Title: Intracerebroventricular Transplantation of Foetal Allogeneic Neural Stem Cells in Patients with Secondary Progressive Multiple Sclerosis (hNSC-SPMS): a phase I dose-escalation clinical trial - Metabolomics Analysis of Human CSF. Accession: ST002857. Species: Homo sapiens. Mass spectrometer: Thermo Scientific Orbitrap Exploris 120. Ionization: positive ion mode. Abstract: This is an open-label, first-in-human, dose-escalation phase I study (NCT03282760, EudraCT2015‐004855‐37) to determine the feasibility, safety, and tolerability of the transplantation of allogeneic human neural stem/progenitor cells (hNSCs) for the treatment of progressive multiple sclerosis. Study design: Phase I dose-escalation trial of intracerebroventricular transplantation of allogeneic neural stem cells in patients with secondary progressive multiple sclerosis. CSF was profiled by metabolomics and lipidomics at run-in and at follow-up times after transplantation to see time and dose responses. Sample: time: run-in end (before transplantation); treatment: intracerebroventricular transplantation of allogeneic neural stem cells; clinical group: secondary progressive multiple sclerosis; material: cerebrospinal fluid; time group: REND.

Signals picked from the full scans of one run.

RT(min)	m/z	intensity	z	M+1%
2.61	311.2194	1.2e5	-	-
2.61	319.2243	7.0e4	-	-
2.61	797.0841	6.6e4	1	76
2.61	567.8924	4.9e4	-	-
2.61	122.9697	4.5e4	-	-
2.61	545.0796	4.4e5	1	29
2.61	702.8640	1.9e5	-	-
2.61	649.4504	1.9e5	1	44
2.61	424.2720	1.6e5	-	-
2.61	101.0711	1.6e5	-	-
2.61	69.0447	1.6e5	-	-
2.61	540.1241	1.5e5	1	36
2.61	87.0918	1.4e5	-	-
2.61	644.4947	1.3e5	1	41
2.61	556.1556	1.2e5	1	43
2.61	125.0711	9.6e4	-	-
2.61	674.4628	8.4e4	-	-
2.61	688.5212	8.3e4	-	-
2.61	629.0990	5.7e4	-	-
2.62	110.0202	6.1e5	-	-
2.62	105.9537	4.2e5	-	-
2.62	679.4186	3.1e5	1	45
2.62	521.1183	1.4e5	1	53
2.62	447.1003	1.3e5	1	33
2.62	813.6203	7.0e4	-	-
2.62	613.1479	4.9e5	1	46
2.62	711.1283	3.9e5	1	64
2.62	373.0807	2.1e5	1	23
2.62	657.1121	1.9e5	-	-
2.62	651.1040	1.7e5	-	-
2.62	658.2061	1.4e5	-	-
2.62	667.1768	1.2e5	-	-
2.62	706.1728	1.1e5	-	-
2.62	170.0964	1.1e5	-	-
2.63	605.4240	3.6e5	1	31
2.63	783.1674	2.3e5	-	-
2.63	784.1677	2.0e5	1	54
2.63	556.4422	4.7e5	1	31
2.63	366.3731	3.0e5	1	31
2.63	423.3083	2.7e5	1	29
2.63	600.4686	2.7e5	1	31
2.63	562.4010	1.9e5	1	23
2.63	554.1763	1.5e5	-	-
2.63	538.1815	1.4e5	-	-
2.63	261.1309	1.0e5	-	-
2.63	543.1370	9.6e4	1	43
2.63	778.2120	9.4e4	1	61
2.63	649.1245	8.4e4	-	-
2.63	539.1816	8.3e4	-	-
2.63	611.1693	6.9e4	-	-
2.63	556.1730	5.0e4	-	-
2.64	700.3144	4.3e5	1	30
2.64	637.1094	3.5e5	1	48
2.64	713.1074	2.4e5	1	67
2.64	632.1538	2.1e5	-	-
2.64	763.1810	9.4e4	-	-
2.64	746.1552	8.7e4	1	60
2.64	737.5031	7.2e4	-	-
2.64	593.1580	6.9e4	1	57
2.64	577.1059	6.6e4	-	-
2.64	656.2273	6.4e4	-	-
2.64	863.2504	5.7e4	-	-
2.64	727.2754	3.4e5	1	32
2.64	682.3638	1.5e5	-	-
2.64	795.2626	9.2e4	-	-
2.64	710.3952	7.4e4	-	-
2.65	561.3976	6.9e5	-	-
2.65	693.4766	7.9e4	-	-
2.65	512.4160	6.7e5	1	24
2.65	615.1446	1.6e5	1	35
2.65	914.1963	1.3e5	1	58
2.65	745.1545	1.2e5	-	-
2.65	613.1480	4.7e5	-	-
2.65	657.1122	2.0e5	1	56
2.65	658.2059	1.4e5	1	47
2.65	837.1219	7.3e4	1	58
2.66	113.0711	5.2e5	-	-
2.66	124.0871	4.8e5	-	-
2.66	83.0605	3.7e5	-	-
2.66	651.1040	2.2e5	1	59
2.66	835.1238	1.2e5	-	-
2.66	767.1364	9.7e4	1	75
2.66	125.0711	9.0e4	-	-
2.66	644.4947	8.8e4	-	-
2.66	587.4652	6.3e4	-	-
2.66	468.3896	7.1e5	1	28
2.66	912.1978	2.1e5	1	76
2.66	855.2301	1.4e5	-	-
2.66	762.1809	1.1e5	-	-
2.66	783.1875	6.5e4	1	44
2.66	435.2024	6.3e4	-	-
2.66	430.3892	5.0e4	-	-
2.67	424.3634	4.0e5	1	23
2.67	380.3371	2.6e5	1	18
2.67	708.1515	1.9e5	-	-
2.67	363.3106	6.9e4	-	-
2.67	710.1491	5.2e4	-	-
2.67	427.3031	4.2e5	1	30
2.67	713.1073	4.0e5	1	68
2.67	548.3011	3.4e5	1	34
2.67	531.2745	2.7e5	1	36
2.67	796.0769	1.7e5	-	-
2.67	576.3324	6.7e4	-	-
2.67	785.0862	5.6e4	-	-
2.68	545.0797	4.5e5	1	46
2.68	690.1412	1.3e5	1	56
2.68	655.1043	1.2e5	-	-
2.68	540.1245	9.7e4	-	-
2.68	836.1242	8.7e4	-	-
2.68	656.1046	8.4e4	1	58
2.68	695.0968	7.8e4	-	-
2.68	763.0841	4.9e5	1	54
2.68	561.1112	1.6e5	-	-
2.68	691.3139	1.3e5	-	-
2.68	621.0776	1.2e5	1	58
2.68	213.1418	9.6e4	-	-
2.68	297.2399	8.2e4	-	-
2.68	100.0759	8.0e4	-	-
2.68	717.0786	7.6e4	-	-
2.68	785.0658	7.1e4	-	-
2.68	789.6201	6.2e4	-	-
2.68	80.9479	5.9e4	-	-
2.69	313.1138	7.9e5	-	-
2.69	135.0030	5.6e5	-	-
2.69	427.2456	3.9e5	1	25
2.69	171.9430	3.5e5	-	-
2.69	322.0777	3.1e5	-	-
2.69	281.0511	3.0e5	-	-
2.69	300.0609	1.9e5	-	-
2.69	316.0919	1.9e5	-	-
2.69	337.1284	1.6e5	-	-
2.69	338.1268	1.4e5	-	-
2.69	773.0742	1.3e5	1	71
2.69	173.9412	1.3e5	-	-
2.69	314.1126	1.2e5	-	-
2.69	397.2926	1.1e5	-	-
2.69	335.0958	9.0e4	-	-
2.69	264.0902	8.5e4	-	-
2.69	228.9557	8.3e4	-	-
2.69	338.1091	6.7e4	-	-
2.69	283.0479	6.4e4	-	-
2.69	115.0731	6.4e4	-	-
2.69	794.6058	5.9e4	-	-
2.69	324.0747	4.9e4	-	-
2.69	341.2663	5.6e5	1	22
2.69	118.0864	2.2e5	-	-
2.70	83.0605	3.9e5	-	-
2.70	124.0870	3.6e5	-	-
2.70	795.5752	1.8e5	1	78
2.70	783.0687	1.5e5	-	-
2.70	499.1285	1.0e5	-	-
2.70	809.0838	9.0e4	1	62
2.70	488.8726	7.6e4	-	-
2.70	821.0850	6.9e4	2	69
2.70	80.0495	6.8e5	-	-
2.70	570.1712	4.0e5	1	46
2.70	521.1183	1.5e5	-	-
2.70	360.3626	1.4e5	-	-
2.70	635.1483	1.1e5	-	-
2.70	523.0978	5.9e4	-	-
2.70	744.8523	4.5e4	-	-
2.70	505.0872	1.7e5	1	40
2.70	862.1805	8.0e4	-	-
2.70	771.5761	6.5e4	2	84
2.71	597.2019	5.6e4	-	-
2.71	763.0841	4.4e5	1	57
2.71	372.1003	2.6e5	1	10
2.71	403.1275	2.3e5	-	-
2.71	373.0982	1.8e5	-	-
2.71	420.1542	1.2e5	-	-
2.71	692.1392	5.5e4	-	-
2.71	405.1243	5.4e4	-	-
2.72	655.1041	2.0e5	1	49
2.72	818.1926	1.5e5	-	-
2.72	690.1413	1.4e5	-	-
2.72	429.2614	7.4e4	-	-
2.72	696.0970	4.9e4	1	70
2.72	403.2327	7.8e5	1	25
2.72	113.0711	6.1e5	-	-
2.72	83.0605	4.6e5	-	-
2.72	124.0871	4.5e5	-	-
2.72	380.3371	1.7e5	-	-
2.72	101.0712	1.1e5	-	-
2.72	271.2267	6.4e4	-	-
2.72	926.1736	4.8e4	-	-
2.72	108.0684	4.5e4	-	-
2.73	158.0964	1.0e5	-	-
2.73	336.3109	1.4e5	-	-
2.73	319.2844	8.4e4	-	-
2.73	229.1410	6.5e4	-	-
2.74	845.1134	3.4e5	1	60
2.74	861.1813	2.3e5	-	-
2.74	817.1933	2.1e5	-	-
2.74	840.1580	1.7e5	1	69
2.74	874.1806	1.4e5	-	-
2.74	819.1908	1.2e5	1	69
2.74	387.3105	8.8e4	-	-
2.74	880.2600	7.1e4	1	69
2.74	313.2738	6.6e4	-	-
2.74	422.3478	6.5e4	-	-
2.74	495.2906	6.2e4	-	-
2.74	299.2581	4.7e4	-	-
2.74	87.0918	2.5e5	-	-
2.74	329.1596	1.1e5	-	-
2.74	153.1386	6.3e4	-	-
2.75	247.1666	3.8e5	1	14
2.75	147.9774	1.3e5	-	-
2.75	171.1492	8.4e4	-	-
2.75	707.4926	5.3e4	-	-
2.75	361.3660	4.9e4	-	-
2.75	744.8521	4.5e4	-	-
2.75	785.1467	2.2e5	1	62
2.75	376.3187	8.0e4	-	-
2.75	336.3262	6.1e4	-	-
2.75	780.1913	8.2e4	-	-
2.76	297.2400	5.4e5	1	18
2.76	871.1809	3.1e5	1	80
2.76	879.2854	2.0e5	-	-
2.76	174.1277	1.7e5	1	14
2.76	663.4659	1.5e5	1	37
2.76	876.2675	1.5e5	-	-
2.76	875.1788	7.4e4	-	-
2.76	799.1630	6.5e4	1	66
2.76	145.9792	2.3e5	-	-
2.76	880.2838	1.8e5	1	50
2.76	608.8772	1.5e5	-	-
2.76	877.2671	1.4e5	-	-
2.76	593.1580	1.4e5	-	-
2.76	100.1123	1.2e5	-	-
2.76	881.1869	8.4e4	-	-
2.76	658.5106	7.8e4	1	61
2.76	304.2999	7.2e4	-	-
2.76	616.1225	7.0e4	1	42
2.77	702.2140	6.9e5	1	60
2.77	427.2456	1.5e5	-	-
2.77	862.2038	1.2e5	1	34
2.77	112.0181	9.3e4	-	-
2.77	308.0257	8.5e4	-	-
2.77	668.1777	5.6e4	-	-
2.77	595.1556	4.7e4	-	-
2.77	878.2857	2.7e5	-	-
2.77	716.2295	2.5e5	1	56
2.77	614.4843	1.8e5	1	29
2.77	447.1845	6.8e4	-	-
2.78	877.1889	5.7e5	1	66
2.78	721.1852	2.6e5	1	67
2.78	570.4579	2.2e5	-	-
2.78	629.0984	1.8e5	1	55
2.78	923.1943	1.2e5	1	70
2.78	583.0927	8.4e4	1	51
2.78	840.1818	7.0e4	1	75
2.78	118.1228	4.5e4	-	-
2.78	540.1243	3.5e5	1	44
2.78	565.0823	1.8e5	-	-
2.78	667.1770	9.7e4	-	-
2.79	575.4133	6.2e5	1	33
2.79	469.3136	2.8e5	-	-
2.79	523.0975	2.7e5	1	38
2.79	613.0674	1.2e5	1	30
2.79	374.3030	9.7e4	1	31
2.79	594.1586	7.6e4	-	-
2.79	697.0759	6.4e4	1	64
2.79	619.4396	2.9e5	1	33
2.79	132.9873	1.0e5	-	-
2.79	141.9587	8.6e4	-	-
2.79	150.1277	6.5e4	-	-
2.79	136.0482	6.4e4	-	-
2.79	132.0033	5.4e4	-	-
2.79	305.1571	4.9e4	-	-
2.79	820.2117	4.6e4	-	-
2.79	135.0029	7.5e5	-	-
2.79	850.5550	7.5e5	1	47
2.79	401.0755	7.1e5	1	20
2.79	498.9015	6.8e5	-	-
2.79	429.0889	6.5e5	1	23
2.79	270.9777	4.5e5	-	-
2.79	216.9227	4.3e5	-	-
2.79	876.5706	4.3e5	1	42
2.79	473.1151	4.2e5	1	28
2.79	566.8888	3.7e5	-	-
2.79	171.9430	3.3e5	-	-
2.79	467.1239	3.2e5	1	21
2.79	447.0999	2.4e5	1	31
2.79	73.0465	2.0e5	-	-
2.79	918.5424	1.9e5	1	46
2.79	173.9412	1.8e5	-	-
2.79	900.5707	1.6e5	1	51
2.79	766.5725	1.4e5	1	45
2.79	359.0285	1.4e5	1	23
2.79	218.9197	1.3e5	-	-
2.79	80.9479	1.3e5	-	-
2.79	768.5894	1.1e5	1	40
2.79	352.8977	1.1e5	-	-
2.79	535.1708	1.0e5	1	28
2.79	816.5883	9.9e4	1	64
2.79	818.6041	9.5e4	1	60
2.79	833.6516	9.4e4	1	43
2.79	406.9526	9.3e4	-	-
2.79	503.1621	9.2e4	-	-
2.79	474.9400	9.1e4	-	-
2.79	792.5885	9.1e4	1	56
2.79	553.3903	8.4e4	-	-
2.79	756.5516	8.3e4	1	49
2.79	339.1577	8.0e4	-	-
2.79	902.5845	7.4e4	-	-
2.79	807.6355	7.4e4	1	50
2.79	944.5581	7.2e4	1	64
2.79	242.9256	6.6e4	-	-
2.79	790.5728	6.5e4	1	62
2.79	794.5678	6.0e4	-	-
2.79	147.0642	5.9e4	-	-
2.79	753.5887	5.4e4	-	-
2.79	120.9873	5.3e4	-	-
2.79	542.9277	5.2e4	-	-
2.79	82.9450	4.5e4	-	-
2.79	734.5702	4.5e4	-	-
2.79	780.5520	4.5e4	-	-
2.80	415.0369	5.6e5	1	25
2.80	391.0912	5.4e5	1	19
2.80	553.1004	1.4e5	1	41
2.80	472.9021	1.3e5	-	-
2.80	382.0447	1.2e5	-	-
2.80	835.6669	8.1e4	1	70
2.80	175.0342	7.6e4	-	-
2.80	414.1071	6.6e4	-	-
2.80	373.0807	6.3e4	-	-
2.80	507.0945	6.1e4	-	-
2.80	711.1281	1.3e5	1	45
2.80	173.0784	5.2e4	-	-
2.81	482.4055	3.9e5	1	25
2.81	338.3419	2.2e5	1	26
2.81	763.0839	1.7e5	1	76
2.81	637.1276	6.1e4	-	-
2.81	438.3791	4.5e5	1	27
2.81	140.0683	3.4e5	-	-
2.81	526.4315	3.0e5	1	37
2.81	722.1856	2.5e5	-	-
2.81	505.0868	1.5e5	1	42
2.81	876.2679	6.8e4	1	79
2.81	875.1785	6.4e4	-	-
2.81	401.3821	4.8e4	-	-
2.82	713.1074	1.0e5	1	60
2.82	709.1485	6.1e4	-	-
2.82	710.1491	4.8e4	-	-
2.82	635.1300	1.6e5	1	58
2.82	795.5748	1.3e5	2	100
2.82	809.0843	1.1e5	1	43
2.82	427.2456	8.9e4	-	-
2.82	820.5833	5.5e4	2	104
2.82	82.0526	5.2e4	-	-
2.82	188.0004	5.0e4	-	-
2.82	174.0292	4.9e4	-	-
2.83	239.2370	2.0e5	-	-
2.83	353.2663	1.5e5	-	-
2.83	783.0689	1.2e5	-	-
2.83	234.1320	1.2e5	-	-
2.83	807.5749	9.8e4	2	89
2.83	874.1800	9.1e4	-	-
2.83	838.8392	8.3e4	-	-
2.83	254.6452	6.6e4	-	-
2.83	278.2115	5.2e4	-	-
2.83	223.9884	4.9e4	-	-
2.83	917.1530	4.6e4	1	90
2.83	785.1467	3.7e5	1	73
2.83	905.0803	1.7e5	1	85
2.83	781.1886	1.0e5	-	-
2.83	770.8513	9.9e4	-	-
2.83	782.1896	9.3e4	1	73
2.83	420.3321	7.9e4	-	-
2.83	437.1936	7.3e4	-	-
2.83	575.1268	5.1e4	-	-
2.84	113.0711	5.9e5	-	-
2.84	124.0871	5.6e5	-	-
2.84	123.9645	5.4e5	-	-
2.84	721.1854	4.0e5	-	-
2.84	83.0605	3.7e5	-	-
2.84	716.2298	3.6e5	1	62
2.84	723.1833	1.7e5	1	47
2.84	350.3265	1.5e5	-	-
2.84	727.1231	1.5e5	1	49
2.84	87.0918	1.3e5	-	-
2.84	768.1180	1.1e5	-	-
2.84	769.1177	1.0e5	1	67
2.84	598.1479	1.0e5	1	46
2.84	651.1256	8.7e4	-	-
2.84	879.2843	8.3e4	1	89
2.84	603.1037	7.6e4	-	-
2.84	125.0711	7.5e4	-	-
2.84	780.1909	7.4e4	-	-
2.84	84.0809	4.7e4	-	-
2.84	103.9555	4.2e5	-	-
2.84	147.9837	3.9e5	-	-
2.84	394.3528	3.7e5	1	25
2.84	540.8897	1.7e5	-	-
2.84	141.1023	7.0e4	-	-
2.84	247.1666	3.4e5	-	-
2.84	377.3264	1.0e5	-	-
2.85	249.0585	1.8e5	-	-
2.86	322.0778	6.9e5	-	-
2.86	298.0819	5.0e5	-	-
